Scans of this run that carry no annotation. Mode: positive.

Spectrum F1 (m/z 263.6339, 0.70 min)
255.1299	3
254.1473	4
251.1497	3
244.1661	5
232.1140	5
228.1140	6
227.1128	53
223.1625	3
209.1025	5
199.1116	9
169.0604	9
166.0604	3
156.0750	4
143.1162	5
141.0643	8
138.0635	3
136.0831	5
129.0987	4
113.0704	3
111.0750	4
110.0699	100
102.0512	6
93.0423	3
90.0534	4
86.0958	31
85.0470	2
84.0435	71
83.0596	5

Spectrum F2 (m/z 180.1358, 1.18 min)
165.0559	4
159.9939	6
155.0102	5
153.1250	3
147.1130	13
134.9369	8
133.0835	4
132.0994	7
130.1121	4
129.1039	26
116.9317	4
104.0137	7
87.9427	4
86.0945	19
86.0638	7
85.0836	15
84.0792	100
84.0567	5
82.0655	6

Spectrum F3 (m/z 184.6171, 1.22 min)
177.0517	12
168.0651	9
164.1160	11
164.0787	10
161.0697	8
158.9556	6
148.0508	9
138.0644	21
136.0493	8
132.1020	9
121.0329	4
118.9215	11
116.9344	8
114.9591	12
111.0729	24
110.0690	100
96.0669	10
93.0431	16
86.0955	24
84.0780	7
84.0639	9

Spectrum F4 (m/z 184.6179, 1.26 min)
168.0638	9
166.0521	14
163.9681	13
163.9368	10
162.0116	12
154.0181	10
144.9574	12
142.9634	9
138.0605	37
120.0896	14
115.9560	8
112.1086	9
111.0877	9
110.0709	100
103.9404	12
93.0423	11
86.0940	11
83.0620	14

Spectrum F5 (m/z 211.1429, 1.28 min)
211.1401	100
194.1182	14
193.1300	14
177.0603	17
166.0780	9
155.1636	14
154.0668	8
143.9830	9
138.1244	13
127.0860	12
127.0488	24
125.9852	14
124.1097	21
121.0634	6
117.0552	14
115.0865	12
114.0926	7
110.0673	11
84.0787	14

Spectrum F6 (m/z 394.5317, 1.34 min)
379.2058	41
376.6902	47
376.1863	42
368.2058	14
367.1972	26
361.1958	19
344.1769	21
330.1797	28
318.6742	18
295.1342	19
251.1545	18
240.1453	16
224.1531	20
223.1571	54
217.0852	15
187.1029	17
179.1385	22
178.1319	75
167.0800	18
148.0567	78
130.1059	16
130.0523	41
129.1006	26
110.0700	100
102.0530	56
95.0591	18
84.0785	51
84.0433	70

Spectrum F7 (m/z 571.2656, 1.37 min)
571.2638	100
569.2941	2
568.2807	3
400.2233	2
385.1672	2
373.2066	2
372.0920	2
367.1671	3
313.1731	2
312.1630	5
292.1323	2
272.1027	2
266.1668	3
255.1431	11
217.0506	3
215.1038	2
188.1132	2
187.1074	6
171.1102	4
171.0747	3
167.0815	13
158.0931	4
147.0759	2
143.1165	3
143.0799	2
127.0887	4
120.0830	3
115.0892	5

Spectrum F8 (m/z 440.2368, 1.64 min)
440.2417	23
417.2404	8
412.2491	8
411.7072	9
326.1944	8
325.1917	20
297.1863	10
278.1442	20
268.1582	16
255.1389	9
251.1607	11
240.1691	45
212.1313	9
212.1044	10
211.1492	12
183.1469	11
171.0743	11
168.9872	7
156.0824	21
155.0804	100
143.0796	21
140.0821	8
136.0764	11
129.1020	8
127.0855	100
104.0541	9
86.0939	22
86.0573	18

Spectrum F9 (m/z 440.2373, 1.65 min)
440.2408	14
432.2491	8
412.7232	7
411.7236	22
363.1961	10
325.1830	10
278.1479	18
268.1654	19
255.1420	21
254.1872	9
241.1774	9
240.1723	20
212.1024	18
211.1348	9
178.1141	8
171.0756	16
156.0854	7
155.0810	82
147.0739	7
143.0830	36
141.0764	9
139.9437	9
127.0855	100
116.0689	8
86.0948	22
86.0593	26
85.0832	8
84.0819	9

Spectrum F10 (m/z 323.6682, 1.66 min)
312.1546	16
304.1659	10
301.1714	12
292.1662	10
277.9776	12
259.0429	10
255.1462	19
231.1211	15
226.0436	10
222.1249	32
205.0861	14
193.0809	12
190.0907	12
178.1021	30
177.1004	63
176.0632	11
166.0171	11
157.0993	16
143.0820	13
127.0878	18
124.0830	10
120.0793	100
117.0723	10
103.0532	12
102.9647	10
87.0939	12
86.0988	12
86.0594	33

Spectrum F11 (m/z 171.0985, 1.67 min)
171.0983	100
161.0590	3
150.0145	11
143.1225	9
130.0072	5
110.0871	8
88.9457	7
84.9585	7

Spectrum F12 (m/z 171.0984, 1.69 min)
171.0987	100
169.0243	5
168.0753	6
143.1129	8
131.9983	11
130.0406	4
130.0067	12
125.0740	6
116.9859	5

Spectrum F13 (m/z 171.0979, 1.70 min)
171.0974	100
130.0039	8
128.0706	7
115.0153	8
92.0449	11

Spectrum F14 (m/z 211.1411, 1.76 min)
190.1258	29
183.1495	96
178.1278	35
154.0657	55
153.0650	27
134.0674	32
130.1005	44
121.0738	39
120.0827	36
98.0578	42
91.0520	30
86.0968	100

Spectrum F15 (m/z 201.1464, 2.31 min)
201.1450	4
195.1172	3
185.0973	5
183.0973	4
182.0774	16
182.0583	8
181.0685	4
175.1187	17
172.1049	4
169.0760	3
162.1067	5
157.1027	5
147.1122	4
143.0809	4
133.1049	4
129.1019	7
127.0977	4
120.0803	4
117.0484	4
116.0827	4
115.0831	9
113.0893	6
112.0871	9
108.0411	3
87.1020	8
86.0945	100
85.0710	4
84.0790	8

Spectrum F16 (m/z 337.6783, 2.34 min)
330.1812	2
268.1665	5
262.1237	3
261.1225	15
245.1313	12
244.1278	100
233.1255	24
227.1000	15
226.1508	2
226.1199	2
202.1200	2
172.1140	2
171.1117	18
159.0921	2
147.0747	20
144.1217	4
143.1170	64
136.0749	17
130.0481	16
129.1005	4
127.0854	2
120.0794	10
115.0859	4
110.0702	7
86.0955	6
86.0601	3
84.0781	6
84.0426	10

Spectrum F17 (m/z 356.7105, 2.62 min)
337.1990	9
320.1706	5
292.1787	4
245.1821	4
240.1445	33
230.1595	16
229.1538	100
227.1736	11
223.1180	11
217.1353	5
212.1495	11
199.1794	19
197.1029	10
195.1256	6
183.1479	5
183.1212	10
181.0963	10
180.1118	5
169.1026	13
155.1042	40
153.1008	35
152.0812	11
141.0999	14
125.1048	6
120.0772	7
116.0683	8
112.0861	9
86.0962	24

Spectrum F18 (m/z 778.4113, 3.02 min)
671.8791	11
630.3302	11
629.3265	23
624.3683	11
608.3453	14
607.3448	53
601.3329	20
584.3275	15
583.3196	13
577.3010	14
509.2747	24
508.2754	100
480.2718	12
449.2456	11
409.2074	52
381.2112	41
345.1846	21
344.1811	79
310.1403	45
292.1277	33
268.2021	14
245.1244	13
229.1153	15
227.1023	15
217.1341	12
197.1262	38
169.1334	79
120.0772	11

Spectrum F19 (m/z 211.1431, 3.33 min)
211.1398	100
194.0765	6
193.0935	4
168.1387	7
138.1219	6
137.1351	9
105.0344	6
98.0596	5
83.9770	6

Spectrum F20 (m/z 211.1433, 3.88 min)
211.1416	100
209.1335	9
206.0288	10
195.0155	13
186.9254	10
171.0303	9
158.9702	7
157.0193	11
155.1505	5
154.0743	11
154.0637	6
152.9942	9
140.0209	8
131.9288	7
98.9758	9
98.0569	10
90.0318	7
86.0924	10

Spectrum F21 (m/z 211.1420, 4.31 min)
211.1420	100
170.9521	5
154.0820	12
152.9963	9
151.1008	10
117.0659	8
117.0367	5
114.0933	15
106.9910	8
86.0886	18

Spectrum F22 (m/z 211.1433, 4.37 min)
211.1413	100
184.1382	10
183.1495	7
171.1139	8
166.0733	8
162.0047	6
154.0744	21
153.0174	8
151.1469	6
138.1324	9
129.9335	6
114.0924	4
98.0566	13
87.0912	11
86.0976	10

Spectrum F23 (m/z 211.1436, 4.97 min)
211.1458	100
196.0737	12
185.0258	6
183.1470	17
167.1292	7
151.0577	5
133.0647	7
125.9803	7
100.0752	7
98.0585	11
86.0945	25

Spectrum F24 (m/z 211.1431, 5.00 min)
211.1416	100
183.1500	8
178.9953	14
170.9642	12
168.0943	10
154.0748	7
149.1024	8
143.9929	6
140.0019	9
138.1264	10
98.0590	30

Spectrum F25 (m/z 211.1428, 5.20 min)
211.1454	100
204.0194	4
192.1336	8
183.1434	30
169.1272	6
155.8847	6
154.0733	17
139.0802	7
131.9265	7
98.0573	5
86.9629	10
86.0971	10

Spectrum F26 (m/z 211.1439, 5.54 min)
211.1413	100
155.1543	8
151.0592	8
139.1322	5
122.0245	10
115.9650	13
86.0960	15
85.0978	7

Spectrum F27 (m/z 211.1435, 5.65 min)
211.1412	100
188.9237	7
169.0948	8
167.1535	12
127.9918	10
124.0760	9
86.0959	18

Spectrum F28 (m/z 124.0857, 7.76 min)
124.0857	100
115.9623	3
107.0585	7
106.0708	5
83.0599	4

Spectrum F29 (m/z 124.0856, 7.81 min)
124.0855	100
101.9447	6
83.0602	26
82.0626	8

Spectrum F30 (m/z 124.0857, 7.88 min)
124.0861	100
124.0348	2
123.0933	12
123.0641	2

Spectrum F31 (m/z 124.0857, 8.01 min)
124.0858	100
115.9581	3
109.0847	3
106.0745	3
83.0668	4

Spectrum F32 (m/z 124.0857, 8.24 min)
124.0861	100
83.0619	2
80.0567	2

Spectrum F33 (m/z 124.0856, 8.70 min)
124.0853	100
115.9625	2
108.0415	1
97.0767	1
83.0596	4
80.0637	2

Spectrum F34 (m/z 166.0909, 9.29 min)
166.0948	100
148.0931	7
136.1005	9
126.0960	13
126.0541	13
125.0756	17
124.0860	43
121.0801	18
120.0716	19
111.0756	9
98.9114	6
98.0600	11
91.0507	7
84.0408	9
83.0572	10

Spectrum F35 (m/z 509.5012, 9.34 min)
509.4973	64
507.2701	12
461.9636	10
447.2928	16
393.1697	9
341.1903	10
311.3099	10
310.3140	60
309.3298	10
300.3056	17
299.3137	29
285.8254	12
284.8084	16
283.2833	23
282.2774	93
281.3150	13
273.2914	9
271.2786	38
267.1337	15
255.2465	40
254.2467	100
243.2385	25
226.2165	38
225.2340	13
209.0733	10
190.8965	16
130.0946	11
107.9654	10

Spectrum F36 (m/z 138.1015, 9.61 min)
138.1039	100
98.0706	41
96.0540	55
80.9434	34
79.0214	32

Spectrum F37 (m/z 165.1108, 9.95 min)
165.1129	100
163.0739	5
150.0947	9
149.0784	7
149.0640	7
148.0831	7
147.1123	8
147.0888	11
125.0803	20
125.0501	10
124.0841	47
123.0934	14
123.0785	6
123.0538	10
120.0776	16
119.0593	8
108.9744	7
107.0588	14
95.0542	4
83.0593	14

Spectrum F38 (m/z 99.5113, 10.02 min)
98.0053	18
97.0085	100
96.0092	20
92.8681	7
88.9985	4
88.1200	5
88.0028	44
87.0037	17
83.9942	2
78.9986	18
75.9243	7

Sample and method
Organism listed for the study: Homo sapiens
Acquired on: maXis
Preparation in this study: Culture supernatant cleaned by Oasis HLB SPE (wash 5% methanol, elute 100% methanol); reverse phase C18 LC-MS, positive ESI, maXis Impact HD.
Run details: medium: brain heart infusion broth; extract: SPE, 100% methanol elution; setting: anaerobic; method: C18 reverse phase, positive ESI, maXis Impact HD; material: culture supernatant
Data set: HMP cultures full set
Accession: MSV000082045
